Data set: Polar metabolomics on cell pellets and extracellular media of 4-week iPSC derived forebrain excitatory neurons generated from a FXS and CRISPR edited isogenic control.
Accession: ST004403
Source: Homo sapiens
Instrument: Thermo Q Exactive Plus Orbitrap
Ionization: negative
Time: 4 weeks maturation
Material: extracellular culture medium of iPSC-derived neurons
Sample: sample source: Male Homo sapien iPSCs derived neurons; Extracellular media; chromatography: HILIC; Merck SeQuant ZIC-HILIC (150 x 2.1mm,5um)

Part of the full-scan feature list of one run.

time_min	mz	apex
6.23	76.987	1.3e6
6.23	135.055	1.3e6
6.23	159.030	1.1e6
6.23	147.030	1.1e6
6.23	178.061	1.1e6
6.23	118.004	1.0e6
6.23	115.014	9.6e5
6.23	203.093	8.9e5
6.23	199.062	8.7e5
6.23	176.046	8.6e5
6.23	104.024	8.3e5
6.23	135.019	8.2e5
6.23	143.035	8.2e5
6.23	239.105	7.8e5
6.23	137.046	7.7e5
6.23	232.084	6.8e5
6.23	79.029	6.7e5
6.23	149.054	6.4e5
6.23	162.030	6.3e5
6.23	176.057	6.3e5
6.23	144.019	6.2e5
6.23	217.073	6.0e5
6.23	97.003	6.0e5
6.23	170.046	5.7e5
6.23	109.003	5.6e5
6.23	148.062	5.6e5
6.23	100.998	5.5e5
6.23	212.057	5.4e5
6.23	180.077	5.3e5
6.23	190.062	5.1e5
6.23	119.035	4.7e5
6.23	224.094	4.7e5
6.23	141.020	4.6e5
6.23	149.082	4.5e5
6.23	123.030	4.5e5
6.23	194.056	4.5e5
6.23	182.056	4.4e5
6.23	121.028	4.3e5
6.23	187.073	4.3e5
6.23	186.041	4.2e5
6.23	180.041	4.0e5
6.23	168.041	4.0e5
6.23	84.019	4.0e5
6.23	215.068	3.9e5
6.23	108.032	3.8e5
6.23	126.030	3.8e5
6.23	155.045	3.7e5
6.23	217.084	3.7e5
6.23	195.067	3.6e5
6.23	197.058	3.6e5
6.23	121.003	3.6e5
6.23	188.082	3.6e5
6.23	153.066	3.5e5
6.23	187.081	3.3e5
6.23	152.082	3.3e5
6.23	139.014	3.3e5
6.23	221.068	3.3e5
6.23	238.073	3.2e5
6.23	240.100	3.2e5
6.23	174.041	3.2e5
6.23	178.073	3.2e5
6.23	167.057	3.1e5
6.23	85.039	3.1e5
6.23	168.077	3.1e5
6.23	258.100	3.1e5
6.23	156.031	3.1e5
6.23	170.072	3.0e5
6.23	171.138	2.9e5
6.23	156.041	2.9e5
6.23	119.048	2.8e5
6.23	176.093	2.8e5
6.23	201.041	2.8e5
6.23	175.025	2.8e5
6.23	96.032	2.8e5
6.23	204.052	2.8e5
6.23	171.030	2.7e5
6.23	216.052	2.7e5
6.23	207.052	2.7e5
6.23	85.003	2.6e5
6.23	127.014	2.6e5
6.23	148.070	2.6e5
6.23	129.030	2.5e5
6.23	166.025	2.5e5
6.23	188.046	2.5e5
6.23	245.079	2.5e5
6.23	215.105	2.5e5
6.23	199.170	2.5e5
6.23	174.030	2.4e5
6.23	148.014	2.4e5
6.23	112.003	2.4e5
6.23	190.081	2.4e5
6.23	154.025	2.4e5
6.23	250.085	2.3e5
6.23	227.093	2.3e5
6.23	188.065	2.3e5
6.23	208.062	2.2e5
6.23	175.098	2.2e5
6.23	103.029	2.2e5
6.23	96.019	2.2e5
6.23	185.066	2.1e5
6.30	135.044	2.5e5
6.32	89.013	1.2e6
6.32	241.084	7.4e5
6.32	218.104	5.1e5
6.32	230.068	4.8e5
6.32	192.077	4.4e5
6.32	116.065	3.8e5
6.32	164.057	3.5e5
6.32	206.068	3.3e5
6.32	271.095	3.2e5
6.32	201.041	3.0e5
6.32	231.089	2.8e5
6.32	103.029	2.7e5
6.32	179.093	2.7e5
6.32	139.061	2.6e5
6.32	145.059	2.2e5
6.32	270.100	2.1e5
6.32	199.081	2.1e5
6.32	129.030	2.1e5
6.35	311.169	4.6e5
6.35	116.066	4.4e5
6.35	255.132	3.6e5
6.35	72.992	2.8e5
6.37	116.074	6.2e5
6.37	187.116	2.4e5
6.39	220.083	6.8e5
6.39	117.068	4.3e5
6.39	84.044	2.5e5
6.42	225.089	1.2e6
6.42	174.078	8.7e5
6.42	158.071	8.6e5
6.42	243.100	7.3e5
6.42	151.061	7.2e5
6.42	203.057	6.0e5
6.42	229.084	5.9e5
6.42	226.073	5.8e5
6.42	227.105	5.6e5
6.42	218.068	5.4e5
6.42	213.078	5.3e5
6.42	172.070	4.8e5
6.42	269.116	4.6e5
6.42	264.101	3.8e5
6.42	246.100	3.6e5
6.42	195.067	3.3e5
6.42	121.087	3.1e5
6.42	242.068	2.8e5
6.42	131.060	2.7e5
6.42	176.065	2.7e5
6.42	189.089	2.7e5
6.42	273.111	2.6e5
6.42	164.065	2.6e5
6.42	280.096	2.6e5
6.42	233.104	2.5e5
6.42	122.054	2.4e5
6.42	163.050	2.3e5
6.42	192.088	2.2e5
6.42	175.098	2.2e5
6.42	256.095	2.1e5
6.42	241.121	2.1e5
6.44	76.969	8.9e5
6.44	251.105	4.5e5
6.44	106.048	3.5e5
6.44	199.098	2.2e5
6.46	144.066	3.6e5
6.46	116.111	2.4e5
6.49	282.111	3.6e5
6.49	227.068	3.0e5
6.49	226.085	2.4e5
6.49	252.090	2.2e5
6.51	121.028	5.4e5
6.51	112.984	3.1e5
6.51	328.102	2.9e5
6.52	362.086	4.1e5
6.54	113.023	2.5e5
6.56	85.003	2.7e5
6.56	126.055	2.3e5
6.58	76.987	1.4e6
6.58	94.003	1.3e6
6.58	177.041	6.2e5
6.58	123.030	5.0e5
6.58	97.003	4.9e5
6.58	149.054	4.3e5
6.58	149.082	3.6e5
6.58	108.032	3.3e5
6.58	178.073	3.3e5
6.58	119.043	3.2e5
6.58	164.065	3.2e5
6.58	122.054	3.1e5
6.58	92.013	2.4e5
6.58	163.069	2.3e5
6.61	225.089	1.2e6
6.61	228.089	1.2e6
6.61	188.057	1.2e6
6.61	147.030	1.1e6
6.61	179.057	9.7e5
6.61	211.073	9.2e5
6.61	132.019	9.2e5
6.61	199.062	8.5e5
6.61	118.003	8.3e5
6.61	185.046	8.3e5
